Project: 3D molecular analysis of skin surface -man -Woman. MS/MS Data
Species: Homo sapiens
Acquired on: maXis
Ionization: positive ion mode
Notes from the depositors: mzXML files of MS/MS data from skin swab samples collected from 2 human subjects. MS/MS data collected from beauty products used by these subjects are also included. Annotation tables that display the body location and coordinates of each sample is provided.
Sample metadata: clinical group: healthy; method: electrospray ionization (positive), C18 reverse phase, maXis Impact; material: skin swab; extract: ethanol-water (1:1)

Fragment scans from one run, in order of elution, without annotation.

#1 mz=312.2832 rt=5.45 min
TOP: [245.0762 / 294.2815]
HIGH: [127.1063 / 133.0970 / 149.0537 / 161.0002 / 175.0793 / 207.0388 / 227.0603 / 254.2368 / 257.1457 / 265.2679 / 276.2751 / 293.1424]

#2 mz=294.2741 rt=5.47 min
TOP: [121.1088 / 131.0885 / 193.0195 / 213.1663 / 228.1060 / 233.1568 / 237.1077 / 249.2157 / 275.1586 / 276.2021 / 278.2137 / 279.1274 / 279.1950 / 279.2271]

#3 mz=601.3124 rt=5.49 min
TOP: [413.2113 / 583.3057 / 584.3098]
HIGH: [245.1633 / 303.1254 / 312.1635 / 397.2282 / 414.2245 / 415.2554 / 536.2120 / 585.3557 / 587.2496 / 599.3124 / 599.3711]

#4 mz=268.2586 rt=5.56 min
TOP: [93.0458 / 113.8948 / 115.9645 / 171.9695 / 183.0285 / 207.1732 / 221.1643 / 232.1487 / 254.2650]
HIGH: [206.0717 / 214.1524]
MID: [237.0874]

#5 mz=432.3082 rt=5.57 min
TOP: [254.2463 / 298.2763]
HIGH: [98.9837 / 202.0316 / 255.2516 / 256.2492 / 288.8368 / 290.2084 / 292.7195 / 335.2170 / 357.1825 / 366.1341 / 386.2646 / 388.1484]

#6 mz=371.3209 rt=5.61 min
TOP: [268.2635]
HIGH: [269.2661]
MID: [173.8461 / 206.0489 / 227.0670 / 254.2496 / 255.2530 / 270.2777 / 308.8979 / 339.2193 / 355.1580 / 359.6922 / 362.1690 / 369.2297]

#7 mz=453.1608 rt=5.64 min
TOP: [125.0947 / 227.1242 / 257.9346 / 267.0895 / 267.1383 / 272.0960 / 273.2168 / 341.1617 / 357.1829 / 375.1816 / 395.3621 / 415.2636 / 450.2520 / 451.2974]

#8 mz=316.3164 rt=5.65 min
TOP: [300.2888 / 316.3192]
HIGH: [105.0328 / 149.0593 / 282.2799]
MID: [103.0506 / 135.1138 / 147.1126 / 201.8876 / 214.8669 / 243.1140 / 265.2528 / 282.2219 / 314.3460]

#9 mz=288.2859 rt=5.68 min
TOP: [270.2807 / 288.2888]
HIGH: [131.0885 / 140.1549 / 149.0015 / 194.0495 / 234.2491 / 241.2059 / 252.2712 / 269.2635 / 271.1938 / 271.2463 / 271.2794 / 272.2766]

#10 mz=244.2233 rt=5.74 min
TOP: [244.2257]
HIGH: [113.9587 / 123.1191 / 124.1238 / 135.0538 / 183.1096 / 198.1944 / 203.1396 / 203.9091 / 207.1363 / 226.1954 / 227.1902 / 227.2179 / 242.2800]

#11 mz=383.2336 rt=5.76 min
TOP: [135.1231 / 192.1413 / 260.1643 / 343.1352 / 356.6905 / 361.9574 / 381.2822 / 383.2369]
HIGH: [158.9586 / 209.1147 / 266.1147 / 291.2203 / 342.1809 / 367.2439]

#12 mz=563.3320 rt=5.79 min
TOP: [561.3395]
HIGH: [122.0394 / 181.1247 / 188.1507 / 195.7669 / 199.1679 / 345.2067 / 387.1969 / 463.3070 / 538.1223 / 540.2899 / 561.3970]
MID: [418.2096 / 439.7390]

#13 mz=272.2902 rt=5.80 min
TOP: [270.3097 / 272.2929]
HIGH: [158.1890 / 160.1351 / 178.1024 / 218.2204 / 255.2278 / 270.2540]
MID: [183.0341 / 212.1940]

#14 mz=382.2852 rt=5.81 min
TOP: [180.0333 / 195.1379 / 224.0987 / 246.1491 / 249.1309 / 257.1424 / 318.1810 / 340.2248 / 341.1689 / 365.1184 / 373.2218 / 380.2877]
HIGH: [239.1363 / 333.1798]

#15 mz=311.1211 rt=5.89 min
TOP: [142.9388]
HIGH: [137.0991 / 139.8253 / 149.0641 / 167.1158 / 170.0126 / 241.9857 / 293.2114 / 296.2928 / 309.1304]
MID: [149.1693 / 209.9848 / 273.1017 / 295.2249]

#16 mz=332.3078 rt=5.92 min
TOP: [149.0608 / 175.8174 / 235.1701 / 330.1774 / 330.3376]
HIGH: [127.1130 / 137.1364 / 236.8672 / 252.0296 / 270.2835 / 278.3067 / 299.1913 / 315.1386 / 315.2340]

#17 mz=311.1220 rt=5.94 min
TOP: [311.1245]
HIGH: [142.9374]
MID: [141.0918 / 155.1026 / 191.1491 / 227.0611 / 231.0402 / 241.2028 / 252.1621 / 253.1239 / 292.2364 / 295.1801 / 309.1620 / 309.1989]

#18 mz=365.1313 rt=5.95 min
TOP: [365.1350]
MID: [114.8634 / 147.0521 / 149.1376 / 207.1389 / 243.1014 / 261.1313 / 267.1707 / 288.9622 / 301.9932 / 305.1246 / 357.1564 / 361.0980 / 363.2213]

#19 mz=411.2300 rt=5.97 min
TOP: [411.2299]
HIGH: [91.0580 / 227.9768 / 255.1896 / 285.1652 / 292.1957 / 313.2792 / 373.7218 / 393.1173 / 409.2623]
MID: [301.1050 / 301.1776 / 355.2745 / 409.2194]

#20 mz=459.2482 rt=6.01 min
TOP: [121.0649 / 143.1014 / 160.9925 / 165.1173 / 184.1397 / 199.1703 / 226.2250 / 326.3162 / 345.2802 / 389.2317 / 414.1730 / 448.2604 / 456.7366 / 457.3000]

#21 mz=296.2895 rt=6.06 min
TOP: [296.2928]
HIGH: [266.2820 / 278.2203]
MID: [127.0703 / 129.0614 / 165.1583 / 209.1232 / 225.2204 / 248.1611 / 257.2509 / 258.2520 / 275.9211 / 279.2704 / 294.2098]

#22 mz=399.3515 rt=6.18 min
TOP: [296.2938]
HIGH: [282.2827 / 297.3045]
MID: [135.0535 / 201.9666 / 219.2652 / 249.1275 / 278.0309 / 281.2439 / 286.9727 / 296.2239 / 303.2984 / 379.3176 / 397.2715]

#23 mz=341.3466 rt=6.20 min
TOP: [105.0351 / 296.2932]
HIGH: [153.0149 / 163.0774 / 167.1052 / 238.1550 / 269.1553 / 290.6900 / 298.2998 / 321.2482 / 322.3014 / 325.2597 / 332.1592 / 339.2432]

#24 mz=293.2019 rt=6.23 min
TOP: [291.1855 / 293.2022]
HIGH: [123.0837 / 132.0931 / 140.8201 / 175.8517 / 181.1245 / 206.1204 / 207.1418 / 230.0007 / 234.9442 / 237.2256 / 245.1913 / 273.2232]

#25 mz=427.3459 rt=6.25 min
TOP: [308.2957]
MID: [97.1077 / 98.0573 / 116.0762 / 198.8673 / 291.9440 / 293.1526 / 307.2602 / 309.3003 / 358.1563 / 374.6805 / 401.7075 / 423.1817 / 425.2868]

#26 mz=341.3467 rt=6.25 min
TOP: [97.1234 / 106.0421 / 112.0839 / 141.1227 / 163.0759 / 213.0618 / 229.9586 / 256.1189 / 270.8302 / 284.1578 / 287.1349 / 296.2994 / 317.1026 / 339.2636]

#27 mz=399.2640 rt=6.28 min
TOP: [282.2831 / 357.1476]
HIGH: [141.0896 / 158.9660 / 165.0893 / 219.9350 / 229.2800 / 306.1965 / 341.1910 / 356.9309 / 359.1454 / 378.1482 / 397.2378 / 397.7243]

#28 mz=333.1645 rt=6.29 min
TOP: [253.2138 / 254.2135]
HIGH: [205.0901 / 223.0837 / 315.2480 / 331.1811]
MID: [105.0349 / 115.8960 / 137.1573 / 178.9346 / 224.0599 / 295.2383 / 313.1881 / 324.1303]

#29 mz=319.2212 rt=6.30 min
TOP: [319.2256]
HIGH: [207.0960 / 216.8875 / 237.0784 / 259.1602 / 301.2141 / 317.1739]
MID: [95.0261 / 179.1078 / 209.0512 / 281.2028 / 301.2639 / 303.2189 / 317.2123]

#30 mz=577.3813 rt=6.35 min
TOP: [129.0684 / 163.0728 / 169.8597 / 279.2176 / 332.3089 / 355.1212 / 365.1328 / 367.1450 / 401.2095 / 406.2204 / 515.1942 / 544.3134 / 574.3522 / 575.0728]

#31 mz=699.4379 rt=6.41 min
TOP: [697.4254 / 699.4382]
HIGH: [221.1942 / 233.1235 / 277.2220 / 353.1956 / 374.2416 / 477.2784 / 563.0646 / 654.6833 / 681.3811 / 696.0797 / 696.4114 / 697.3195]

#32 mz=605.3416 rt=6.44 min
TOP: [337.1037 / 425.3316 / 605.3404]
HIGH: [195.1072 / 261.1056 / 365.1326 / 399.1920 / 535.1892 / 539.8175 / 558.5394 / 582.2824 / 596.8335 / 602.6857 / 603.3937]

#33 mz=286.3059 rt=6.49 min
TOP: [284.3288]
HIGH: [88.9113 / 125.0969 / 145.1156 / 187.1036 / 211.2059 / 226.2520 / 251.1297 / 266.2410 / 268.2975 / 269.3026 / 272.9107]
MID: [272.0171]

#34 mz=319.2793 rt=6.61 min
TOP: [317.2112]
HIGH: [151.0931 / 167.0720 / 175.0713 / 227.2051 / 267.2098 / 277.1292 / 302.2251 / 303.2250]
MID: [164.1699 / 279.2238]

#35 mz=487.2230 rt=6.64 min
TOP: [487.2300]
MID: [142.9392 / 485.3114]
LOW: [111.0475 / 181.0924 / 239.0809 / 239.1455 / 259.1186 / 277.0132 / 309.1990 / 383.2715 / 384.9948 / 410.3195 / 485.2779]

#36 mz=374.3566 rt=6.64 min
TOP: [356.3506]
HIGH: [338.3356]
MID: [120.9949 / 160.1300 / 202.2186 / 268.2715 / 273.3253 / 308.3387 / 339.3442 / 342.1991 / 357.3548 / 372.1588 / 372.2688 / 372.3459]

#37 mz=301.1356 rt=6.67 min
TOP: [137.0896 / 140.9830 / 183.0878 / 185.1836 / 203.0939 / 219.0884 / 239.1268 / 245.0758 / 246.0802 / 269.9626 / 275.1444 / 285.1765 / 299.1910 / 299.2495]

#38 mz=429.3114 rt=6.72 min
TOP: [324.3239]
MID: [109.1035 / 257.2734 / 276.7319 / 309.2776 / 310.3158 / 312.3096 / 325.3276 / 332.3631 / 340.2984 / 386.2966 / 427.2410 / 427.2820 / 427.3867]

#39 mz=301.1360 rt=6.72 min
TOP: [301.1373]
HIGH: [95.9462 / 283.1556]
MID: [151.1449 / 232.9838 / 261.1830 / 281.0496 / 299.1501]

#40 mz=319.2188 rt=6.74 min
TOP: [114.0056 / 131.9355 / 137.1296 / 152.1008 / 215.2174 / 217.0521 / 260.1582 / 284.8733 / 286.1648 / 317.2043]
HIGH: [204.8996]

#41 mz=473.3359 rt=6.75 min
TOP: [241.0179 / 285.2363 / 328.1676 / 339.1632 / 348.0715 / 374.2305 / 387.2442 / 405.1422 / 430.1467 / 431.3585 / 437.2470 / 453.2791 / 466.9088 / 471.2995]

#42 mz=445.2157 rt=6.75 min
TOP: [202.9632 / 220.9716 / 315.0890 / 333.0974 / 443.2894 / 445.2206]
HIGH: [74.9718 / 119.9814 / 134.0795 / 222.9673 / 255.1996 / 271.1714 / 316.0938 / 335.1159]

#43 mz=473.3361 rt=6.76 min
TOP: [170.1139 / 252.1308 / 300.2184 / 320.1084 / 339.1722 / 361.6811 / 413.9144 / 439.4011 / 453.3406 / 470.9297 / 471.2776 / 471.3272 / 471.3877 / 471.7043]

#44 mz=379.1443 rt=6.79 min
TOP: [379.1488]
MID: [107.9692 / 193.0693 / 209.1290 / 273.1576 / 295.2316 / 319.2221 / 328.0481 / 337.1005 / 341.2389 / 355.2071 / 363.3082 / 369.1839 / 377.2675]

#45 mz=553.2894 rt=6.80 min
TOP: [473.3425 / 551.3564]
HIGH: [474.3489]
MID: [144.0435 / 215.0887 / 287.1416 / 351.9547 / 385.1393 / 467.7945 / 511.3382 / 517.3599 / 529.0098 / 538.8194 / 539.4433]

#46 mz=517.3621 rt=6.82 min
TOP: [517.3689]
HIGH: [199.1173 / 211.2095 / 245.1386 / 263.1618 / 282.2688 / 308.3144 / 373.2220 / 480.3447 / 509.2837]
MID: [129.9245 / 291.1931 / 321.3222 / 497.3249]

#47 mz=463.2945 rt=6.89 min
TOP: [463.3000]
HIGH: [457.3017]
MID: [111.1167 / 166.0907 / 210.1173 / 232.1259 / 387.7529 / 424.2744 / 424.7703 / 431.2285 / 438.3624 / 440.2563 / 461.7442 / 461.7852]

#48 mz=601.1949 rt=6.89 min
TOP: [233.0676 / 270.8170 / 310.2814 / 346.2833 / 371.2288 / 378.2488 / 437.8167 / 444.3250 / 555.2047 / 563.3525 / 597.4708 / 598.3322 / 599.3647 / 599.5110]

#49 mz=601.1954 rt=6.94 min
TOP: [601.2028]
MID: [124.0550 / 129.1496 / 165.0995 / 171.9671 / 232.1702 / 313.2652 / 374.1452 / 411.2902 / 446.7449 / 541.8265 / 545.3951 / 598.0451 / 599.3727]

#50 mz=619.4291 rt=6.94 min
TOP: [133.0855 / 143.0824 / 146.0378 / 159.1242 / 169.1080 / 235.1273 / 239.1301 / 412.3605 / 416.9160 / 450.6955 / 506.9593 / 585.8951 / 616.2988 / 617.3958]

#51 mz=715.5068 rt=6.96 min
TOP: [715.5165]
HIGH: [133.0888 / 177.1114 / 213.2218 / 257.2440 / 265.1658 / 301.2723 / 309.1956 / 649.4506 / 650.4585]
MID: [213.0997 / 573.3556 / 671.0405 / 679.9380]

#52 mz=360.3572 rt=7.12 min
TOP: [360.3620]
MID: [89.9502 / 91.0598 / 168.1464 / 217.2187 / 251.0727 / 256.1855 / 268.3007 / 281.2465 / 282.2462 / 354.1908 / 358.2964 / 358.3670 / 358.4174]

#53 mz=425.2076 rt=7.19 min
TOP: [165.1686 / 228.9606 / 231.9431 / 239.0501 / 245.8744 / 273.2365 / 338.0695 / 365.1933 / 377.2044 / 383.1668 / 385.1731 / 388.8237 / 409.2885 / 423.2542]

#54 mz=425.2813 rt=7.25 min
TOP: [370.2515 / 387.2945 / 423.2641 / 423.7619]
HIGH: [129.0546 / 163.1514 / 168.1233 / 219.0591 / 235.2250 / 255.2373 / 269.8713 / 385.1704 / 389.0984 / 423.3741]

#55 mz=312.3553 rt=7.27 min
TOP: [77.0190 / 95.0436 / 159.1167 / 183.1742 / 190.1571 / 208.1257 / 213.9269 / 225.2384 / 237.0602 / 252.1307 / 277.2499]
HIGH: [299.0192 / 301.6787 / 304.3152]

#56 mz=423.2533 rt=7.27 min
TOP: [309.1956 / 385.1794 / 421.2528]
HIGH: [119.0869 / 191.1795 / 195.1212 / 239.1394 / 240.1500 / 302.0902 / 306.1966 / 390.4699 / 420.7123 / 421.1411 / 421.2116]

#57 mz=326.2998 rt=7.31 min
TOP: [111.0832 / 132.1755 / 144.8521 / 152.0957 / 207.1693 / 246.2804 / 263.1714 / 265.2549 / 270.1985 / 285.2695 / 307.2668 / 308.2899 / 309.2788 / 309.3112]

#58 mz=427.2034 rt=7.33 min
TOP: [142.9380 / 147.0643 / 311.2935 / 411.3103 / 425.2857]
HIGH: [131.0498 / 191.8791 / 210.1462 / 264.1700 / 308.1186 / 313.0573 / 361.9156 / 379.4033 / 409.2946]

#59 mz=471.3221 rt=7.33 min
TOP: [301.2398 / 353.2591 / 427.2284 / 428.2101]
HIGH: [135.0791 / 152.1031 / 173.0965 / 207.1820 / 227.9768 / 228.1542 / 325.3033 / 429.2143 / 430.3442 / 467.4889]

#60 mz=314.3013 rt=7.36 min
TOP: [312.3624]
HIGH: [296.2952 / 312.2562]
MID: [111.0809 / 141.0918 / 148.9261 / 210.1893 / 252.8989 / 253.8843 / 273.1736 / 297.1906 / 297.2833 / 297.3176 / 314.3029]

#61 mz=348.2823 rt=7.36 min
TOP: [348.2802]
HIGH: [157.1218 / 247.0271 / 249.0144 / 305.2217 / 307.2210 / 328.2496 / 346.2052]
MID: [99.0788 / 169.0354 / 203.2386 / 346.6609]
LOW: [206.0631]

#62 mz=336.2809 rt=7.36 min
TOP: [95.8934 / 236.1292 / 255.7875 / 267.2226 / 295.2210 / 308.2999 / 308.3523 / 334.1793]
HIGH: [177.1790 / 246.7582 / 269.3187 / 270.1916 / 290.0423 / 316.2203]

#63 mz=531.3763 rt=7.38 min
TOP: [529.3644]
HIGH: [153.0914 / 271.9515 / 290.1782 / 357.3859 / 383.2993 / 418.2092 / 469.3194]
MID: [122.9777 / 171.9514 / 229.0719 / 374.3376 / 423.2347 / 472.3123]

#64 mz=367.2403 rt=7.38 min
TOP: [365.1341 / 367.2453]
MID: [130.9996 / 184.9780 / 235.2036 / 239.2316 / 258.3022 / 275.2767 / 290.1443 / 294.2781 / 303.1981 / 317.7159 / 365.2142 / 365.2502]

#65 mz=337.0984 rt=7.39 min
TOP: [181.1299 / 195.2491 / 223.0897 / 246.0835 / 284.3255 / 299.2910 / 320.2861 / 321.3021 / 335.2100 / 335.2486]
HIGH: [191.1024 / 261.1860]
MID: [259.3172]

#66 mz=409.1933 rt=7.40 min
TOP: [409.1977]
MID: [223.1343 / 240.2456 / 295.7208 / 367.2426 / 368.9926 / 392.3994 / 393.3501]
LOW: [228.1301 / 321.2237 / 367.1940 / 407.2094 / 407.3087 / 407.3273]

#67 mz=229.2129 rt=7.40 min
TOP: [103.0768 / 123.1168 / 158.9710 / 195.1434 / 227.0641 / 227.1271]

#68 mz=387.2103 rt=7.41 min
TOP: [148.9870]
HIGH: [90.0561 / 217.1690 / 273.1739 / 305.0587 / 339.9788 / 348.7396 / 385.2018 / 385.2483 / 385.2985 / 387.2134]
MID: [158.9735 / 239.2286 / 367.3841]

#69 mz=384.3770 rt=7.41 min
TOP: [366.3683]
HIGH: [133.1061 / 135.1137 / 140.0371 / 148.9870 / 179.1105 / 273.1904 / 275.2107 / 365.2933 / 367.3626 / 368.3744 / 382.2036]
MID: [183.1149 / 257.2477]

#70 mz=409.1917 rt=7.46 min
TOP: [128.0727 / 185.1022 / 243.0389 / 302.2452 / 351.2821 / 356.8323 / 367.7465 / 378.2054 / 407.2145]
HIGH: [308.2821 / 363.3095 / 392.4064 / 404.0797 / 407.3275]

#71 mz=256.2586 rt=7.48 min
TOP: [256.2624]
HIGH: [146.8518 / 187.1661 / 195.9197]
MID: [121.1043 / 244.1357]

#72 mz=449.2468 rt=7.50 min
TOP: [369.2960]
MID: [117.0688 / 278.8909 / 337.1071 / 354.2280 / 360.2773 / 369.4375 / 370.2949 / 371.2996 / 401.3319 / 413.3426 / 429.3531 / 439.8214 / 447.2407]

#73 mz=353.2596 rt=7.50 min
TOP: [313.2849 / 353.2631]
HIGH: [92.9210 / 125.0922 / 219.0175 / 279.1170 / 288.9314 / 295.3200 / 297.7981 / 302.8374 / 312.7646 / 331.2970 / 333.3064 / 351.2403]

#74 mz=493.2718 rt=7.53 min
TOP: [413.3217]
HIGH: [414.3250]
MID: [415.3267 / 460.3010 / 460.7959 / 491.2772]
LOW: [151.0835 / 169.1286 / 299.8008 / 341.1210 / 413.2661 / 430.2490 / 488.1666 / 490.7823]

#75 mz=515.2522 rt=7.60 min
TOP: [435.3639]
HIGH: [142.9411 / 239.1447 / 436.3734]
MID: [98.1046 / 111.1146 / 133.0882 / 152.0957 / 178.1209 / 207.0645 / 498.4092 / 499.3783 / 512.3503 / 513.3574]

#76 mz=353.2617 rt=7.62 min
TOP: [99.1027 / 137.9254 / 167.1776 / 269.9499 / 287.1888 / 295.2863 / 311.1832 / 313.3145 / 331.3115 / 332.3121 / 333.2889 / 338.3732 / 351.1487 / 351.2158]

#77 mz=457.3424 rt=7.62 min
TOP: [454.3293 / 455.3350 / 457.3484]
HIGH: [395.3298 / 455.2536]
MID: [133.0993 / 172.1081 / 182.1036 / 183.2065 / 205.1929 / 259.1475 / 309.2831 / 396.3421 / 439.3623]

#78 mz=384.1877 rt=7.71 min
TOP: [384.1904]
MID: [111.1125 / 149.8482 / 209.1577 / 228.0760 / 246.0960 / 272.0715 / 273.0681 / 280.0260 / 332.2322 / 333.7904 / 340.8712 / 343.2050 / 368.3818]

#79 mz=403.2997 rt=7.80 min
TOP: [171.1384]
MID: [172.1428 / 173.1514 / 180.1801 / 307.0990 / 401.4207]
LOW: [101.0139 / 147.0690 / 159.1366 / 171.0078 / 171.1015 / 287.9953 / 386.3235 / 400.4342]

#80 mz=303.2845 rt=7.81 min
TOP: [107.0693]
HIGH: [239.0007 / 241.2522 / 287.1751 / 301.1566]
MID: [261.0186 / 267.8998 / 285.1986]
LOW: [107.1022]

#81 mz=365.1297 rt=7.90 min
TOP: [98.9700 / 101.1021 / 105.0320 / 158.9687 / 195.0713 / 226.9593 / 274.7686 / 325.2245 / 350.6678 / 363.2866]
HIGH: [237.9713]
MID: [225.7764]

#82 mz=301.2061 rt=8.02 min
TOP: [301.2101]
HIGH: [240.2412 / 257.2372 / 258.2473 / 265.2547 / 278.1605 / 299.1912]
MID: [184.8887 / 202.1903 / 233.2723 / 259.2465 / 261.0027 / 273.1311 / 284.2516]

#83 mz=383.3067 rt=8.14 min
TOP: [383.3120]
MID: [133.1475 / 189.2197 / 200.0170 / 293.2821 / 300.1906 / 339.1794 / 372.2190 / 381.2923]
LOW: [255.1897 / 282.1116 / 313.2124 / 331.1848 / 353.2854]

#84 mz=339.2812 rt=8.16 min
TOP: [339.2859]
HIGH: [337.1010]
MID: [132.9409 / 137.9862 / 139.1107 / 193.7808 / 197.8723 / 201.0458 / 232.9109 / 256.1414 / 323.3285 / 330.3378 / 336.8412 / 337.1911]

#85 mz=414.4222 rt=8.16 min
TOP: [396.4175 / 397.4195]
HIGH: [131.9331 / 165.1635 / 198.2196 / 277.1823 / 292.0054 / 305.2523 / 347.2176 / 366.4166 / 375.2627 / 378.4048 / 394.4090 / 396.3681]

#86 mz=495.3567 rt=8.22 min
TOP: [381.2934 / 493.3076]
HIGH: [125.0925 / 205.1987 / 226.9653 / 294.9548 / 359.2889 / 360.8903 / 362.9330 / 382.2920 / 464.8291 / 465.7736 / 492.3891 / 493.3458]

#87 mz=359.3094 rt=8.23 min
TOP: [267.2669 / 341.3016]
HIGH: [97.1018 / 109.0972 / 111.1177 / 153.1580 / 163.0752 / 178.1635 / 226.9503 / 249.2578 / 268.2946 / 269.2669 / 309.3707 / 340.2947]

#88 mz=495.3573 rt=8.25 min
TOP: [495.3643]
HIGH: [158.9561 / 166.1909 / 226.9527 / 362.9211 / 381.2853 / 465.8037]
MID: [379.2872 / 399.3575 / 449.7540 / 455.1519 / 465.3098 / 492.4342 / 493.8051]

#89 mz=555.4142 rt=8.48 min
TOP: [140.0793 / 167.1026 / 171.1456 / 226.9408 / 377.7452 / 437.8369 / 465.3346 / 486.3033 / 509.6624 / 517.8707 / 536.9996 / 537.5025 / 539.4655 / 553.3653]

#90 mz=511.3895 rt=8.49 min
TOP: [511.3965]
HIGH: [509.3179 / 509.6541]
MID: [509.3707]
LOW: [101.0638 / 142.9441 / 225.1155 / 228.0366 / 242.9305 / 366.3130 / 410.2729 / 481.8148 / 508.9053 / 508.9906]

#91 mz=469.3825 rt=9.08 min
TOP: [469.3866]
MID: [429.7990 / 430.3150 / 466.3187 / 466.3746 / 467.3753 / 467.4842]
LOW: [131.0862 / 268.9857 / 297.8534 / 422.6574 / 461.8252 / 466.5637 / 467.3109]
